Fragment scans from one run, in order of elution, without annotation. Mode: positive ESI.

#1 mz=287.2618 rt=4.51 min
121.0999 (12), 131.0932 (18), 175.0276 (11), 193.0685 (12), 201.0451 (9), 217.0423 (11), 226.2191 (100), 227.1436 (12), 227.2169 (25), 245.0709 (13), 264.9188 (9), 270.2467 (24), 271.2451 (38), 283.0881 (10)

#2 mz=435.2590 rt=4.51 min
133.0792 (51), 167.0611 (46), 251.1610 (44), 303.1485 (41), 317.2015 (41), 319.1891 (54), 321.1664 (41), 365.8729 (44), 373.0712 (49), 390.9036 (43), 414.1938 (63), 414.8972 (43), 416.2910 (64), 433.2498 (100)

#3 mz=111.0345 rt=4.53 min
75.0968 (15), 87.8907 (13), 97.0275 (58), 99.0126 (100)

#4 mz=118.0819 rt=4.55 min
83.0118 (93), 96.0232 (100), 100.0219 (94)

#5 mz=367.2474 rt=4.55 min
230.1031 (19), 233.1184 (20), 248.9211 (25), 254.8794 (20), 284.1306 (29), 289.1921 (21), 318.2372 (27), 320.2768 (19), 330.8866 (27), 330.9643 (22), 337.3952 (19), 338.0995 (21), 365.1927 (43), 367.2508 (100)

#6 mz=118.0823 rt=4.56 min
101.1610 (4), 118.0853 (100)

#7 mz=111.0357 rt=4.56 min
88.0237 (100), 91.0192 (16), 97.0315 (45), 100.0254 (30)

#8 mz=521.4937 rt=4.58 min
225.0720 (12), 299.9279 (14), 451.4854 (37), 455.3391 (15), 461.6587 (12), 476.8471 (16), 485.4060 (15), 498.4939 (32), 498.5323 (15), 499.4912 (12), 507.5005 (100), 507.9990 (16), 519.0142 (14), 519.2827 (24)

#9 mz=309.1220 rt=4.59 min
165.1284 (69), 194.1169 (44), 205.0753 (77), 219.1154 (59), 221.1189 (100), 263.1207 (81), 263.1621 (74), 286.9808 (88), 287.0201 (50), 290.2003 (50), 292.1448 (74), 296.9955 (45), 306.0484 (70), 307.2534 (59)

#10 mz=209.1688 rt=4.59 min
85.0966 (41), 144.1059 (74), 153.9639 (54), 165.0744 (49), 174.9926 (54), 190.1049 (100)

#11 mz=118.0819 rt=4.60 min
81.9609 (15), 97.9937 (17), 118.0850 (100)

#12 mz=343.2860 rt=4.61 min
240.2314 (100), 241.2336 (16)

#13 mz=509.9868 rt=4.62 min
103.0781 (27), 120.9878 (22), 133.0884 (20), 170.0999 (27), 221.1320 (18), 236.9578 (23), 237.1491 (22), 337.4177 (20), 384.3449 (23), 413.9339 (18), 451.1155 (19), 498.4966 (69), 507.4960 (100), 508.0051 (61)

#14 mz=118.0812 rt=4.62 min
118.0848 (100), 118.1051 (17)

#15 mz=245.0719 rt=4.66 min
124.0806 (88), 159.9655 (59), 180.9213 (59), 185.9011 (100), 204.0220 (86), 213.9181 (24), 228.0265 (68)

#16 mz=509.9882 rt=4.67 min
103.0767 (40), 147.1012 (28), 231.1582 (28), 237.8761 (27), 255.1450 (25), 342.9196 (40), 383.2314 (26), 413.8919 (27), 433.9344 (26), 449.1051 (25), 498.4917 (86), 507.3171 (26), 507.5007 (100), 508.0040 (38)

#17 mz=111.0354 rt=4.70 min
74.9708 (35), 79.0179 (50), 86.9988 (36), 88.0201 (58), 96.0069 (100), 99.0056 (11), 100.0314 (18), 101.0296 (60), 108.9330 (19), 111.0379 (39)

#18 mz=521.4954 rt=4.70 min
89.0595 (23), 208.1423 (22), 243.9252 (25), 331.8709 (32), 341.3767 (23), 362.3458 (23), 472.7887 (24), 498.4979 (58), 499.0084 (37), 506.8053 (22), 507.5020 (86), 507.9930 (36), 518.8091 (28), 519.3278 (100)

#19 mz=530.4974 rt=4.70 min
80.9457 (42), 103.0744 (36), 117.0906 (43), 222.0972 (36), 238.1288 (41), 283.0788 (39), 315.9205 (36), 323.2065 (36), 450.9348 (36), 498.9730 (39), 507.4918 (35), 507.9963 (100), 516.4941 (56), 523.8065 (45)

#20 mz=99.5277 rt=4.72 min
88.0224 (100)

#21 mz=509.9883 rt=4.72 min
104.0756 (22), 133.0873 (24), 181.7888 (39), 364.8643 (25), 366.0986 (27), 394.1982 (30), 408.9568 (35), 416.2610 (24), 472.1654 (26), 498.9846 (27), 507.2536 (32), 507.4204 (24), 507.4980 (100), 508.0057 (38)

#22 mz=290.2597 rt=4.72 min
105.0714 (88), 107.0704 (74), 179.0266 (60), 192.0195 (87), 237.0755 (72), 242.2477 (40), 254.1171 (77), 254.2447 (57), 266.1401 (76), 270.9095 (63), 273.1800 (69), 274.1565 (100), 281.1201 (93), 288.2579 (43)

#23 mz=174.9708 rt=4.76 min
95.9685 (57), 156.9614 (100), 164.9996 (89)

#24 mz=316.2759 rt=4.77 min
85.0959 (15), 237.2433 (15), 244.1086 (18), 263.2373 (13), 266.0937 (16), 268.2640 (14), 280.1096 (16), 280.2617 (100), 281.2409 (13), 281.2665 (31), 281.9026 (12), 296.9343 (18), 299.8953 (16), 302.9056 (18)

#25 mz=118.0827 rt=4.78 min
118.0342 (14), 118.0845 (100)

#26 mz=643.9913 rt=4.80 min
177.1115 (84), 222.1536 (75), 228.1395 (55), 263.1136 (63), 305.3305 (72), 314.9070 (62), 362.3656 (61), 529.2819 (100), 572.6935 (52), 572.8099 (67), 580.7827 (54), 587.0562 (56), 594.7757 (52), 605.3280 (53)

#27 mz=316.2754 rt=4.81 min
93.0551 (4), 97.0993 (3), 197.1877 (6), 214.2160 (6), 250.2511 (13), 251.2591 (5), 262.2525 (6), 263.2376 (4), 278.2456 (7), 280.2632 (100), 281.2637 (17), 298.2742 (19), 299.2678 (3)

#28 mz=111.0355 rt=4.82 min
87.0014 (25), 90.5267 (23), 92.5614 (10), 92.5946 (10), 92.6262 (9), 92.6396 (5), 92.6842 (8), 92.9854 (29), 99.5293 (100)

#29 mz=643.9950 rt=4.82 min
133.0815 (56), 155.0667 (50), 177.1081 (100), 190.1201 (58), 221.1450 (73), 237.1255 (47), 247.1311 (46), 411.3942 (50), 435.2335 (44), 518.0955 (46), 569.1779 (47), 570.0769 (46), 609.8198 (54), 635.0324 (46)

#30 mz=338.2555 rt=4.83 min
254.0744 (51), 281.9083 (86), 294.9616 (44), 297.8951 (91), 301.2154 (47), 306.0403 (100), 314.1267 (15), 320.8980 (50), 336.3069 (52)

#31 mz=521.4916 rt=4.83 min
100.0780 (29), 133.0849 (26), 165.0880 (29), 171.0973 (28), 287.1504 (34), 412.8325 (29), 451.4933 (32), 477.8255 (32), 480.5161 (31), 498.4923 (78), 498.9920 (35), 507.4910 (100), 508.0006 (30), 519.3262 (59)

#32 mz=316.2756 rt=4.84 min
197.1898 (4), 208.0668 (4), 214.2169 (6), 235.2442 (4), 249.8690 (4), 250.2567 (9), 251.2554 (5), 260.2398 (8), 262.2525 (5), 278.2453 (6), 280.2631 (100), 281.2654 (16), 282.2660 (4), 298.2726 (25)

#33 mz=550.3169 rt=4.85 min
103.0751 (76), 117.0898 (52), 133.0850 (100), 209.1513 (46), 282.9019 (48), 351.0006 (45), 363.2218 (46), 392.6536 (47), 456.7591 (52), 504.0782 (67), 519.0085 (46), 547.2999 (54), 548.3649 (51), 548.5093 (49)

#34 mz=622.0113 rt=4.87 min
89.0732 (30), 133.0844 (25), 185.9498 (41), 233.0762 (26), 245.9418 (25), 249.9116 (27), 265.9610 (26), 331.9524 (32), 391.9688 (28), 477.9920 (47), 540.0094 (100), 571.1036 (26), 605.3156 (37), 619.3805 (33)

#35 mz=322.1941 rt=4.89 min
111.0797 (5), 140.0370 (100), 142.0342 (16), 205.0462 (6), 228.0597 (7), 241.9367 (9), 243.1258 (9), 265.0685 (13), 277.1060 (5), 288.8569 (5), 291.9068 (11), 293.1325 (7), 299.8998 (7)

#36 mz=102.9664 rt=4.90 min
84.9575 (100), 88.0195 (22), 97.0257 (34), 102.9671 (38)

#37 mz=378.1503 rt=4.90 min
151.0741 (16), 226.1303 (16), 230.9344 (29), 232.9371 (22), 259.1361 (18), 266.1758 (23), 294.8628 (21), 297.9009 (21), 319.1495 (20), 344.2681 (18), 350.3710 (18), 358.8738 (15), 360.1519 (100), 362.9529 (17)

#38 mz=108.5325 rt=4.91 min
89.9598 (30), 98.5114 (100)

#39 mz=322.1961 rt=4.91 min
101.0588 (4), 125.1333 (5), 140.0372 (100), 140.0669 (6), 142.0345 (8), 183.1690 (4), 226.1143 (4), 239.0957 (4), 242.9201 (5), 293.9218 (4), 299.1023 (5), 302.9462 (6), 303.2723 (4), 322.1993 (40)

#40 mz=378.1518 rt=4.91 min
97.0281 (31), 139.1113 (60), 151.0981 (47), 189.0403 (33), 240.2314 (39), 269.7227 (38), 286.3591 (39), 338.8907 (30), 346.0293 (44), 359.2490 (32), 360.1389 (79), 360.1560 (100), 361.1525 (34), 369.8676 (31)

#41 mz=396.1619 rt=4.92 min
87.0789 (10), 144.1158 (9), 153.0206 (9), 203.1312 (10), 266.1720 (12), 299.1156 (11), 310.9089 (10), 324.8361 (9), 360.1517 (38), 361.1535 (11), 376.8751 (9), 377.2625 (10), 378.1634 (100), 379.1622 (15)

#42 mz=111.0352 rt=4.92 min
74.9736 (16), 88.0218 (100), 97.0267 (44), 99.0137 (23)

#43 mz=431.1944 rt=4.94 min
124.0757 (10), 133.0643 (100), 217.0253 (11), 241.9193 (10), 256.9518 (12), 269.0876 (11), 297.1336 (93), 298.1376 (10), 307.1869 (13), 354.1506 (15), 359.2459 (13), 371.3993 (13), 382.8496 (17), 411.0350 (13)

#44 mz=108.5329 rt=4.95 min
89.0241 (46), 97.6679 (8), 98.0148 (36), 98.5044 (41), 99.5293 (100)

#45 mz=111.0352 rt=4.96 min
79.0147 (17), 84.0623 (17), 88.0229 (100), 91.0319 (18), 97.0247 (31)

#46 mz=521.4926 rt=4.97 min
107.0713 (29), 210.1343 (26), 249.1477 (28), 349.9038 (28), 351.3642 (28), 365.7931 (32), 440.1623 (42), 453.9448 (48), 480.5105 (30), 498.4938 (63), 499.0184 (27), 507.4984 (99), 508.0012 (31), 519.3285 (100)

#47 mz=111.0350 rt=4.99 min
87.0033 (100), 88.0190 (37), 92.9395 (33), 97.0273 (35)

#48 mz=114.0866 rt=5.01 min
114.0884 (100), 114.1076 (19)

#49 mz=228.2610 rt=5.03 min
207.9668 (100)

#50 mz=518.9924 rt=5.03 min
89.0595 (68), 117.0870 (21), 133.0860 (100), 146.0942 (17), 177.1090 (27), 188.0992 (12), 221.1384 (22), 283.1765 (18), 343.2267 (14), 498.4911 (18), 505.7747 (12), 507.4952 (23), 508.0089 (12), 517.3190 (22)

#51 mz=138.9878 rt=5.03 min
84.9583 (82), 91.0520 (22), 102.9684 (100), 120.9830 (69), 131.9763 (19), 138.9896 (44)

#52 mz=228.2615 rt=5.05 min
178.9447 (53), 192.9977 (63), 206.9733 (100), 209.9615 (58), 210.9468 (73)

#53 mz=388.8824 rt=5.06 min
84.0815 (21), 147.0968 (21), 179.0388 (27), 252.8723 (39), 310.9083 (21), 318.8767 (28), 334.8716 (21), 352.3239 (23), 363.3074 (23), 369.9108 (36), 379.2068 (24), 386.9013 (21), 387.2420 (24), 388.8872 (100)

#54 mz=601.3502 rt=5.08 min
87.0417 (24), 89.0581 (43), 102.0674 (20), 103.0742 (23), 117.0908 (25), 124.0796 (17), 131.0674 (21), 133.0848 (100), 134.0883 (14), 177.1115 (48), 221.1379 (49), 283.1769 (15), 415.2508 (17), 598.8799 (21)

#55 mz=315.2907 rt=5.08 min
155.0679 (9), 202.1125 (8), 227.2165 (11), 251.0127 (10), 251.9181 (14), 254.2476 (100), 256.1088 (8), 277.2183 (11), 278.8601 (8), 280.8766 (12), 281.0946 (9), 287.0118 (8), 295.2298 (6), 297.2033 (7)

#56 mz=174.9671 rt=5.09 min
134.0685 (100), 148.0463 (85), 156.9613 (93)

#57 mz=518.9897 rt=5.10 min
83.0502 (23), 89.0595 (46), 133.0832 (100), 177.1064 (30), 178.1111 (24), 219.1172 (28), 231.7610 (29), 283.1715 (23), 296.8288 (34), 335.0277 (24), 498.4970 (65), 507.5103 (49), 507.9982 (48), 517.3066 (52)

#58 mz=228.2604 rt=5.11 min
186.4668 (29), 211.9890 (100)

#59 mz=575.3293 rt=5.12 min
89.0581 (38), 117.0895 (30), 125.0940 (29), 133.0834 (84), 139.1098 (26), 146.0916 (26), 177.1113 (100), 227.1219 (29), 387.2339 (66), 391.8128 (27), 415.2311 (29), 490.2451 (26), 539.3290 (36), 557.3315 (56)

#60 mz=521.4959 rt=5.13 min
102.0682 (30), 133.0855 (76), 175.1030 (31), 205.9208 (28), 247.1479 (28), 283.1761 (50), 451.4913 (38), 480.4883 (34), 498.5024 (27), 507.4980 (100), 508.0162 (44), 509.9940 (48), 519.2900 (52), 519.3248 (66)

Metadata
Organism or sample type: Homo sapiens
Mass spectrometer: maXis
Preparation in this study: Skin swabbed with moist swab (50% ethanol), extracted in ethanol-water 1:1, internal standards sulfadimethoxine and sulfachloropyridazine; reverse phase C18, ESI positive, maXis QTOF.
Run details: method: C18 reverse phase, ESI positive, maXis; clinical group: healthy; material: facial skin swab; extract: ethanol-water 1:1
Project: Shiseido skin samples
Keywords: skin, beauty products
